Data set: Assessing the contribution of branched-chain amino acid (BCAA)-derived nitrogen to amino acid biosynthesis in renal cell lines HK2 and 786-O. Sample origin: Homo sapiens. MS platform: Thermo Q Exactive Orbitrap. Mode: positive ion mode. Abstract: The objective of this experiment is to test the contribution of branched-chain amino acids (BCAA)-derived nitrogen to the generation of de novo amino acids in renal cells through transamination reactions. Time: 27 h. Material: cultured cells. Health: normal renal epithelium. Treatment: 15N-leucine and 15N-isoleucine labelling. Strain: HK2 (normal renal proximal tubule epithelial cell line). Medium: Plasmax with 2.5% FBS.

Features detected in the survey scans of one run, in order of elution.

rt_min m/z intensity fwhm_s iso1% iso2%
1.86 221.115 2.0e5 6 - -
1.86 386.376 1.9e5 13 - -
1.86 237.910 1.4e5 6 - -
1.88 86.060 9.1e5 23 - -
1.88 245.094 5.0e5 9 - -
1.88 101.107 2.1e5 37 - -
1.88 274.164 2.0e5 8 - -
1.88 139.050 1.9e5 15 - -
1.88 129.138 1.9e5 18 - -
1.88 198.087 1.5e5 8 - -
1.88 317.180 1.4e5 12 - -
1.88 306.245 1.3e5 12 - -
1.88 114.127 1.1e5 37 - -
1.88 155.106 1.1e5 25 - -
1.88 245.149 1.1e5 15 - -
1.88 172.109 1.0e5 15 - -
1.88 345.085 1.0e5 7 - -
1.88 88.050 9.2e4 9 - -
1.88 144.101 8.8e4 7 - -
1.90 275.102 3.1e5 24 - -
1.90 315.157 2.7e5 17 - -
1.90 164.066 2.6e5 22 - -
1.90 187.057 2.3e5 9 - -
1.90 215.093 1.6e5 17 - -
1.90 182.102 1.4e5 10 - -
1.90 145.097 1.3e5 15 - -
1.90 155.046 1.3e5 25 - -
1.90 267.076 1.3e5 5 - -
1.90 203.222 1.2e5 10 - -
1.90 245.185 1.1e5 7 - -
1.90 188.091 1.0e5 23 - -
1.90 435.234 1.0e5 10 - -
1.90 508.321 8.9e4 12 - -
1.92 202.921 2.7e5 18 - -
1.92 125.107 2.0e5 38 - -
1.92 165.075 1.7e5 9 - -
1.92 443.321 1.6e5 15 - -
1.92 217.069 1.3e5 19 - -
1.92 308.885 1.1e5 12 - -
1.92 132.101 1.1e5 19 - -
1.92 236.148 9.4e4 24 - -
1.95 180.044 3.7e5 23 - -
1.95 191.048 2.7e5 8 - -
1.95 445.163 2.4e5 18 - -
1.95 128.070 2.3e5 24 - -
1.95 146.081 2.3e5 30 - -
1.95 309.202 2.1e5 17 - -
1.95 122.081 1.5e5 24 - -
1.95 212.108 1.4e5 15 - -
1.95 186.112 1.2e5 24 - -
1.95 159.065 1.1e5 13 - -
1.95 155.129 1.1e5 22 - -
1.95 322.153 1.1e5 13 - -
1.95 611.182 1.0e5 5 - -
1.95 129.077 9.1e4 25 - -
1.97 157.169 8.2e5 41 - -
1.97 185.128 7.0e5 38 13 -
1.97 98.984 6.1e5 37 - -
1.97 429.238 2.5e5 22 - -
1.97 344.033 2.4e5 161 - -
1.97 212.103 2.3e5 20 - -
1.97 90.091 2.3e5 32 - -
1.97 115.123 1.7e5 33 - -
1.97 88.112 1.5e5 32 - -
1.97 268.892 1.5e5 18 - -
1.97 103.086 1.2e5 28 - -
1.97 212.124 1.2e5 10 - -
1.97 152.106 9.7e4 27 - -
1.97 203.955 9.6e4 8 - -
1.97 116.052 8.6e4 8 - -
1.99 346.030 2.5e5 57 - -
1.99 212.062 1.3e5 18 - -
1.99 322.270 9.7e4 25 - -
1.99 205.085 9.6e4 42 - -
1.99 210.169 9.4e4 42 - -
2.01 273.090 7.4e5 28 21 -
2.01 253.154 7.2e5 43 - -
2.01 232.111 1.1e5 20 - -
2.01 228.268 9.0e4 33 - -
2.01 648.377 8.7e4 15 - -
2.03 282.278 3.5e5 33 - -
2.03 219.112 3.3e5 27 - -
2.03 422.325 1.5e5 23 - -
2.05 298.273 3.4e5 33 22 -
2.05 168.122 1.9e5 53 - -
2.05 110.060 1.8e5 33 - -
2.05 202.085 1.4e5 22 - -
2.05 276.179 1.0e5 31 - -
2.05 432.067 8.5e4 14 - -
2.07 335.024 1.1e5 19 - -
2.07 340.881 1.0e5 34 - -
2.09 221.138 8.8e4 35 - -
2.12 275.135 1.5e5 29 - -
2.12 212.127 9.4e4 15 - -
2.12 122.090 9.1e4 14 - -
2.12 185.105 8.6e4 8 - -
2.14 151.096 6.6e5 57 - -
2.14 130.086 3.4e5 67 - -
2.14 86.096 2.1e5 5 - -
2.14 208.132 1.8e5 32 - -
2.14 104.107 1.4e5 20 - -
2.16 298.096 6.8e5 11 - -
2.16 332.330 1.7e5 19 - -
2.16 299.092 1.5e5 9 - -
2.16 144.927 1.3e5 41 - -
2.16 318.899 8.9e4 33 - -
2.18 181.107 1.2e5 10 - -
2.22 167.092 1.5e5 15 - -
2.22 333.188 1.0e5 59 - -
2.24 139.050 1.1e5 20 - -
2.26 234.917 4.0e5 47 - -
2.33 274.909 2.5e5 41 - -
2.33 250.987 1.2e5 46 - -
2.35 168.945 2.0e5 48 - -
2.43 483.407 9.4e4 113 - -
2.50 237.910 3.4e5 19 - -
2.52 310.234 3.4e5 39 - -
2.52 272.257 1.3e5 18 - -
2.52 395.354 8.8e4 43 - -
2.54 177.077 2.8e5 11 - -
2.54 178.069 1.8e5 14 - -
2.54 159.047 1.3e5 9 - -
2.54 556.439 1.3e5 90 - -
2.56 276.195 6.2e5 39 19 -
2.56 98.984 4.4e5 9 - -
2.56 198.185 2.4e5 152 - -
2.56 388.226 1.7e5 37 28 -
2.56 289.255 1.5e5 37 - -
2.56 251.174 1.4e5 76 - -
2.56 338.265 1.1e5 43 - -
2.56 439.381 9.2e4 35 - -
2.58 313.175 4.0e5 18 - -
2.58 156.138 4.0e5 141 - -
2.58 151.032 3.0e5 10 - -
2.58 242.283 1.6e5 10 - -
2.58 244.190 1.1e5 9 - -
2.58 139.086 1.1e5 33 - -
2.60 496.338 8.4e5 6 27 -
2.60 343.294 7.5e5 6 - -
2.60 302.304 5.3e5 6 20 -
2.60 267.144 4.8e5 6 - -
2.60 316.283 4.4e5 10 - -
2.60 282.278 4.4e5 8 - -
2.60 166.097 4.1e5 9 - -
2.60 134.081 3.7e5 6 - -
2.60 262.143 3.4e5 13 - -
2.60 335.156 3.2e5 66 - -
2.60 240.170 3.2e5 10 - -
2.60 522.353 3.1e5 8 36 -
2.60 480.307 2.2e5 8 - -
2.60 190.089 2.2e5 5 - -
2.60 512.414 1.9e5 47 31 -
2.60 155.117 1.8e5 13 - -
2.60 446.258 1.8e5 5 - -
2.60 438.296 1.8e5 5 - -
2.60 138.066 1.5e5 91 - -
2.60 264.158 1.3e5 95 - -
2.60 371.325 1.3e5 9 - -
2.60 270.180 1.1e5 18 - -
2.60 372.309 1.1e5 5 - -
2.60 227.174 1.1e5 10 - -
2.60 527.433 9.2e4 41 - -
2.62 230.151 1.1e6 5 - -
2.62 354.143 1.1e6 5 19 -
2.62 358.206 9.8e5 5 - -
2.62 213.072 9.4e5 8 - -
2.62 306.180 9.2e5 5 - -
2.62 247.166 8.0e5 5 - -
2.62 423.227 7.8e5 4 - -
2.62 302.146 6.3e5 6 - -
2.62 225.133 5.8e5 6 - -
2.62 280.164 5.7e5 6 - -
2.62 228.122 5.4e5 6 - -
2.62 202.179 5.4e5 6 - -
2.62 116.052 5.3e5 4 - -
2.62 284.133 5.2e5 5 - -
2.62 402.232 5.0e5 5 - -
2.62 256.165 4.9e5 6 - -
2.62 318.299 4.7e5 6 - -
2.62 328.159 4.3e5 5 - -
2.62 297.153 4.1e5 5 - -
2.62 260.127 4.1e5 5 - -
2.62 264.099 3.8e5 5 - -
2.62 214.252 3.7e5 5 - -
2.62 127.086 3.3e5 8 - -
2.62 277.094 3.2e5 6 - -
2.62 263.138 2.7e5 4 - -
2.62 252.158 2.7e5 6 - -
2.62 96.044 2.5e5 5 - -
2.62 193.133 2.4e5 11 - -
2.62 235.117 2.4e5 9 - -
2.62 372.185 2.3e5 6 - -
2.62 226.179 2.3e5 8 - -
2.62 142.122 2.2e5 19 - -
2.62 267.106 2.1e5 5 - -
2.62 237.123 2.1e5 6 - -
2.62 453.342 2.0e5 6 - -
2.62 180.101 2.0e5 10 - -
2.62 399.211 1.9e5 5 - -
2.62 332.242 1.9e5 5 - -
2.62 183.101 1.8e5 8 - -
2.62 365.276 1.8e5 5 - -
2.62 291.100 1.8e5 5 - -
2.62 188.127 1.7e5 8 - -
2.62 283.164 1.6e5 29 - -
2.62 327.204 1.3e5 5 - -
2.62 216.122 1.2e5 10 - -
2.62 383.216 1.2e5 52 - -
2.62 614.481 1.2e5 44 - -
2.62 416.211 1.1e5 11 - -
2.62 268.153 1.1e5 10 - -
2.62 172.169 1.1e5 32 - -
2.62 212.127 1.0e5 11 - -
2.62 200.127 9.9e4 10 - -
2.62 152.070 9.5e4 5 - -
2.62 600.466 8.9e4 48 - -
2.64 204.122 1.1e6 5 - -
2.64 203.048 9.9e5 5 - -
2.64 435.130 9.4e5 5 - -
2.64 260.184 9.2e5 5 - -
2.64 299.092 7.6e5 5 - -
2.64 176.037 7.0e5 5 - -
2.64 144.065 6.1e5 8 - -
2.64 244.262 6.0e5 5 - -
2.64 215.138 5.9e5 5 - -
2.64 231.083 5.8e5 6 - -
2.64 226.128 5.4e5 5 - -
2.64 242.117 5.4e5 5 - -
2.64 125.070 5.3e5 10 - -
2.64 122.096 4.8e5 8 - -
2.64 196.063 4.7e5 5 - -
2.64 122.090 4.6e5 6 - -
2.64 259.103 4.0e5 4 - -
2.64 297.079 3.7e5 5 - -
2.64 170.117 3.5e5 8 - -
2.64 334.294 3.4e5 6 - -
2.64 240.107 3.2e5 6 - -
2.64 181.107 3.1e5 5 - -
2.64 248.104 3.1e5 5 - -
2.64 189.123 3.1e5 5 - -
2.64 191.091 2.8e5 8 - -
2.64 121.039 2.8e5 5 - -
2.64 257.087 2.7e5 5 - -
2.64 214.081 2.7e5 6 - -
2.64 245.062 2.6e5 5 - -
2.64 131.016 2.6e5 5 - -
2.64 163.096 2.6e5 5 - -
2.64 198.112 2.5e5 9 - -
2.64 102.037 2.5e5 4 - -
2.64 354.174 2.4e5 5 - -
2.64 342.201 2.4e5 6 - -
2.64 226.122 2.4e5 9 - -
2.64 286.309 2.2e5 8 - -
2.64 257.098 2.1e5 5 - -
2.64 170.092 2.1e5 6 - -
2.64 165.113 2.0e5 13 - -
2.64 150.058 2.0e5 5 - -
2.64 100.080 2.0e5 6 - -
2.64 217.154 1.9e5 9 - -
2.64 86.096 1.8e5 17 - -
2.64 186.093 1.6e5 6 - -
2.64 154.086 1.6e5 9 - -
2.64 225.123 1.6e5 8 - -
2.64 293.122 1.5e5 5 - -
2.64 231.123 1.3e5 14 - -
2.64 186.221 1.2e5 10 - -
2.64 272.184 1.2e5 9 - -
2.64 156.101 1.2e5 23 - -
2.64 302.195 1.2e5 5 - -
2.64 129.102 1.1e5 11 - -
2.64 188.066 1.1e5 5 - -
2.66 284.294 1.1e6 13 21 -
2.66 168.065 6.2e5 6 - -
2.66 304.211 3.4e5 8 - -
2.66 139.050 3.2e5 9 - -
2.66 231.072 2.4e5 6 - -
2.66 440.147 2.4e5 6 - -
2.66 344.314 1.4e5 9 - -
2.66 529.355 1.3e5 9 - -
2.66 227.102 1.2e5 55 - -
2.66 153.090 1.0e5 13 - -
2.66 530.358 8.8e4 9 - -
2.68 216.066 6.1e5 25 - -
2.68 250.092 3.6e5 8 - -
2.68 250.050 3.3e5 43 - -
2.68 203.138 3.3e5 12 - -
2.68 150.054 3.2e5 8 - -
2.68 172.096 3.0e5 88 - -
2.68 269.052 2.8e5 9 - -
2.68 200.200 1.0e5 77 - -
2.68 237.195 9.2e4 56 - -
2.68 91.052 9.1e4 12 - -
2.71 86.060 4.3e5 48 - -
2.71 335.024 1.1e5 8 - -
2.73 128.143 9.9e4 22 - -
2.75 261.159 1.2e5 18 - -
2.77 244.153 1.8e5 12 - -
2.77 91.053 1.1e5 6 - -
2.77 220.169 1.1e5 44 - -
2.77 103.086 8.7e4 16 - -
2.77 167.106 8.6e4 18 - -
2.79 98.984 5.6e5 8 - -
2.79 214.098 1.6e5 43 - -
2.79 90.054 1.3e5 10 - -
2.79 369.350 1.1e5 13 - -
2.79 158.096 9.1e4 18 - -
2.81 146.165 4.2e5 43 - -
2.81 150.112 2.4e5 23 - -
2.81 145.097 9.2e4 13 - -
2.83 246.113 2.4e5 16 - -
2.83 235.080 2.4e5 40 - -
2.83 220.102 2.4e5 12 - -
2.83 139.050 1.8e5 12 - -
2.83 203.110 1.6e5 18 - -
2.83 304.073 1.4e5 14 - -
2.83 159.062 1.4e5 7 - -
2.83 101.115 1.1e5 52 - -
2.83 164.091 9.2e4 14 - -
2.83 220.077 8.7e4 8 - -
2.83 242.110 8.7e4 8 - -
2.86 324.090 6.6e5 17 - -
2.86 221.115 3.9e5 14 - -
2.86 258.073 3.9e5 16 - -
2.86 453.186 2.8e5 17 - -
2.86 405.198 2.6e5 85 - -
2.86 309.325 2.6e5 21 28 -
2.86 180.044 1.7e5 47 - -
2.86 128.070 1.6e5 36 - -
2.86 220.026 1.4e5 9 - -
2.86 236.072 1.4e5 39 - -
2.86 212.104 1.1e5 34 - -
2.86 348.027 1.1e5 40 - -
2.86 88.021 9.8e4 14 - -
2.86 113.070 9.4e4 8 - -
2.88 233.151 3.8e5 10 - -
2.88 264.081 2.2e5 17 - -
2.88 160.096 2.1e5 25 - -
2.88 346.072 1.9e5 14 - -
2.90 134.026 1.0e6 14 - -
2.90 184.096 6.0e5 16 - -
2.90 173.080 2.5e5 14 - -
2.90 323.094 2.0e5 14 - -
2.90 323.180 1.5e5 13 - -
2.90 85.027 1.5e5 7 - -
2.92 105.953 1.6e5 82 - -
2.92 461.209 1.6e5 12 - -
2.92 85.027 1.5e5 10 - -
2.92 242.086 1.4e5 17 - -
2.92 584.470 1.0e5 33 - -
2.92 252.002 9.4e4 30 - -
2.92 98.023 9.3e4 7 - -
2.92 245.117 9.1e4 8 - -
2.92 215.093 9.0e4 43 - -
2.95 305.123 1.1e6 18 13 -
2.95 90.055 2.4e5 10 - -
2.95 220.177 1.1e5 144 - -
2.95 164.136 9.8e4 71 - -
2.95 220.093 8.7e4 16 - -
2.97 232.190 3.3e5 13 - -
2.97 220.150 2.2e5 8 - -
2.97 236.148 8.6e4 31 - -
2.99 132.065 2.8e5 21 - -
2.99 611.182 1.4e5 90 - -
2.99 350.986 8.6e4 27 - -
3.01 274.164 4.4e5 12 16 -
3.01 171.076 2.1e5 24 - -
3.01 220.085 1.2e5 8 - -
3.01 139.050 1.2e5 6 - -
3.01 315.157 8.6e4 24 - -
3.03 227.084 1.4e5 18 - -
3.03 143.081 1.2e5 77 - -
3.03 306.253 1.1e5 31 - -
3.05 109.064 8.6e4 26 - -
3.07 198.087 4.2e5 18 - -
3.07 193.094 9.6e4 22 - -
3.07 88.050 9.5e4 39 - -
3.10 267.076 4.1e5 16 - -
3.10 182.102 3.8e5 17 - -
3.10 165.075 3.8e5 17 - -
3.10 234.917 3.5e5 56 - -
3.10 187.057 3.2e5 20 - -
3.10 250.987 1.3e5 40 - -
3.10 212.083 1.1e5 29 - -
3.10 254.993 9.7e4 77 - -
3.10 348.989 8.9e4 25 - -
3.12 84.044 1.1e6 9 - -
3.12 269.100 3.5e5 14 - -
3.14 281.294 1.7e5 27 - -
3.14 348.325 1.4e5 29 - -
3.14 200.091 1.0e5 16 - -
3.16 156.065 1.4e5 18 - -
3.16 176.091 1.3e5 55 - -
3.16 212.105 1.0e5 23 - -
3.16 174.075 8.9e4 18 - -
3.18 202.921 1.0e5 31 - -
3.21 144.927 1.3e5 39 - -
3.21 122.081 1.2e5 46 - -
3.21 212.127 8.6e4 33 - -
3.23 112.050 1.5e5 18 - -
3.23 212.084 1.1e5 38 - -
